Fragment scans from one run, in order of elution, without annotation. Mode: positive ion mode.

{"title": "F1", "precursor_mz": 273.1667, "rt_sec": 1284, "ions": {"81.034": 105,"106.063": 115,"143.075": 102,"146.060": 313,"159.068": 136,"173.082": 93,"188.071": 121,"197.083": 90,"205.081": 136,"273.168": 999}}

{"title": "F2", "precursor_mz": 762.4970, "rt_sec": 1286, "ions": {"80.947": 122,"90.976": 116,"124.938": 320,"167.979": 143,"182.978": 44,"184.073": 72,"226.951": 91,"294.935": 47,"415.225": 45,"762.494": 999}}

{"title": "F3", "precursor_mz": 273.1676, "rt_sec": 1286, "ions": {"81.068": 68,"119.085": 55,"134.099": 101,"146.062": 105,"158.094": 71,"159.071": 101,"160.121": 52,"188.072": 172,"215.089": 61,"273.168": 999}}

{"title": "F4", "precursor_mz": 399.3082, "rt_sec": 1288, "ions": {"60.043": 191,"81.017": 106,"95.011": 113,"101.071": 157,"108.043": 132,"150.089": 135,"172.116": 103,"194.118": 188,"281.136": 135,"399.310": 999}}

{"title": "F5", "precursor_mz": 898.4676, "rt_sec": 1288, "ions": {"80.947": 79,"90.976": 378,"124.937": 166,"158.965": 138,"167.981": 186,"226.950": 115,"270.977": 85,"762.494": 999,"763.502": 465,"764.500": 161}}

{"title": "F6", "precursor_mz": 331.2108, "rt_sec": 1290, "ions": {"98.987": 105,"144.089": 85,"156.961": 110,"165.068": 75,"191.067": 70,"204.084": 63,"273.137": 58,"290.686": 40,"300.164": 43,"331.209": 999}}

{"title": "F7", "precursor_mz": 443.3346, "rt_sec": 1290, "ions": {"59.059": 232,"69.043": 62,"69.070": 83,"106.949": 62,"164.054": 85,"173.078": 113,"204.084": 83,"245.149": 87,"309.126": 60,"443.334": 999}}

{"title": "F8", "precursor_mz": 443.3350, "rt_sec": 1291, "ions": {"46.065": 67,"72.089": 32,"142.096": 40,"156.953": 56,"172.931": 159,"286.159": 47,"297.999": 27,"325.268": 67,"441.333": 37,"443.335": 999}}

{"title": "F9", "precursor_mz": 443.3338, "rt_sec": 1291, "ions": {"90.976": 63,"148.112": 98,"160.111": 70,"172.929": 70,"173.113": 44,"174.131": 46,"240.918": 123,"242.195": 53,"414.226": 67,"443.334": 999}}

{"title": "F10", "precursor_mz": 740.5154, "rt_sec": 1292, "ions": {"57.069": 65,"69.069": 99,"120.967": 390,"164.009": 999,"577.519": 87,"599.499": 190,"600.501": 78,"697.473": 255,"698.478": 85,"740.514": 481}}

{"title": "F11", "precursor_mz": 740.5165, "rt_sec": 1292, "ions": {"83.085": 47,"120.966": 271,"145.997": 58,"164.008": 999,"577.519": 75,"599.498": 94,"600.504": 53,"697.472": 153,"698.479": 66,"740.516": 270}}

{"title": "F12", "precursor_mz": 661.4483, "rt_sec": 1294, "ions": {"90.977": 53,"138.104": 54,"148.109": 50,"156.957": 43,"157.124": 42,"184.985": 63,"226.952": 71,"548.292": 42,"659.472": 41,"661.449": 999}}

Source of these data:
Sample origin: Pseudomonas aeruginosa
Acquired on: timsTOF Pro
Run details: medium: LB medium; time: grown to OD600 about 2; material: bacterial cell pellet; extract: methanol; method: reversed-phase C18 LC-MS, ESI positive, timsTOF Pro; strain: isolate CH2706
Project: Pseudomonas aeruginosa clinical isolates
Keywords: Pseudomonas aeruginosa
